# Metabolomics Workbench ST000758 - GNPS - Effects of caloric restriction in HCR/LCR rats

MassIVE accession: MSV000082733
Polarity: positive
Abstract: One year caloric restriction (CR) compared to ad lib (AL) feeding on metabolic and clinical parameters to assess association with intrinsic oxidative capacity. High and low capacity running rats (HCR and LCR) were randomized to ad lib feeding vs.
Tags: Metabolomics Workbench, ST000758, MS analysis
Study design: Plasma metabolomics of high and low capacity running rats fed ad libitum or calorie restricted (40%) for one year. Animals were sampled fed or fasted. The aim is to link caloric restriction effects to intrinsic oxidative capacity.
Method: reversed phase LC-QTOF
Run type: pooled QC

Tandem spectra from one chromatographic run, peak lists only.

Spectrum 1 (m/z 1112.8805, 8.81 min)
M/Z             norm. int. [%]
-------------------------------
301.2144        4
319.2227        5
337.2397        5
369.3515        100
370.3542        3
391.2879        2
605.4941        2
669.5501        3
687.5695        11
705.5022        4
705.5599        3
705.5819        7
722.6052        78
808.5654        3
1112.8716       38

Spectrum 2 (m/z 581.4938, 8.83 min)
M/Z             norm. int. [%]
-------------------------------
81.0671         4
165.0911        42
191.1541        7
230.2419        5
369.3525        41
430.3742        51
430.4052        3
431.3853        100
443.3373        14
546.5433        12
563.4750        39
564.5604        26
564.5859        23

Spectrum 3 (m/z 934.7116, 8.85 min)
M/Z             norm. int. [%]
-------------------------------
277.2142        3
492.3747        4
573.4828        34
597.4839        9
599.4992        15
603.5378        4
604.5341        7
605.5385        9
613.4800        3
615.4901        10
616.5002        16
617.5028        22
619.4717        5
643.4665        3
774.6272        5
775.6365        20
881.7096        3
881.7516        5
898.7573        2
899.7203        100
917.6952        3
917.7242        7

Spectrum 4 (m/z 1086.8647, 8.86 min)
M/Z             norm. int. [%]
-------------------------------
293.2104        15
311.2218        26
369.3512        100
391.2846        5
679.5653        35
696.5899        69
1054.1016       4
1070.1530       2
1086.8621       50

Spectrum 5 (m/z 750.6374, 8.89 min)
M/Z             norm. int. [%]
-------------------------------
88.1134         2
161.1311        3
301.2152        5
319.2254        7
369.3499        11
370.3534        3
397.3827        100
697.5935        3
715.6008        15
733.6074        2
750.6357        61

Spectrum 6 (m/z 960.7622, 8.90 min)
M/Z             norm. int. [%]
-------------------------------
285.2215        1
309.2210        1
337.2727        2
339.2893        1
369.3503        1
370.3544        1
597.4871        1
599.5021        25
615.4924        1
621.4850        4
623.5023        16
625.5190        7
645.4839        4
873.7225        1
907.7230        2
925.7279        45
942.7434        1
943.7280        2
960.7513        100

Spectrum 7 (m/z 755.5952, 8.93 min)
M/Z             norm. int. [%]
-------------------------------
359.2156        5
359.2393        1
365.1332        1
369.3556        6
370.3535        8
371.3672        1
384.3698        1
552.5118        1
634.6346        1
658.5204        1
660.5375        1
672.6266        1
673.6255        10
678.5502        1
694.5591        4
711.5650        1
711.5916        2
711.6252        1
714.5787        1
720.6139        1
737.5990        3
755.5915        100

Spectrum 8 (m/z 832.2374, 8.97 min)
M/Z             norm. int. [%]
-------------------------------
147.0654        1
207.0316        1
221.0838        6
225.0426        1
266.9995        1
281.0513        11
295.1021        2
299.0603        3
326.9658        1
341.0174        4
355.0699        37
359.0277        1
400.9848        2
415.0349        5
429.0878        7
489.0546        1
503.1054        7
577.1245        4
815.2120        2
832.2372        100

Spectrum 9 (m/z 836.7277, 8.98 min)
M/Z             norm. int. [%]
-------------------------------
223.0797        5
243.2124        5
261.2242        9
281.0491        7
282.0504        6
283.0487        14
301.0634        5
343.0096        6
355.0688        18
356.0713        15
357.0665        29
358.0666        19
369.3509        15
431.0831        6
523.4731        31
545.4576        27
573.4860        19
575.5026        6
591.4863        6
783.6840        11
801.6941        100
836.7207        92

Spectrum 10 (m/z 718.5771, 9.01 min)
M/Z             norm. int. [%]
-------------------------------
135.1152        3
147.1139        5
149.1307        3
161.1318        6
175.1458        4
189.1613        3
203.1800        4
217.1930        4
243.2106        4
257.2265        3
297.2556        9
303.2301        8
333.2040        17
369.3497        100
379.3322        3
381.3506        87
383.3711        3
536.4371        4
683.5652        29
700.5911        3
701.5426        31
718.5845        96

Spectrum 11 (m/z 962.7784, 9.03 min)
M/Z             norm. int. [%]
-------------------------------
309.2185        2
339.2914        2
599.5022        9
600.5009        4
601.5155        38
623.5037        5
625.5168        12
627.5306        4
645.4839        8
647.4994        8
909.7330        3
927.7382        100
945.7416        4

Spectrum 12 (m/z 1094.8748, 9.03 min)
M/Z             norm. int. [%]
-------------------------------
301.2164        10
367.3340        6
369.3507        100
391.2819        6
669.5576        43
704.5950        38
962.7363        3
1094.8669       43
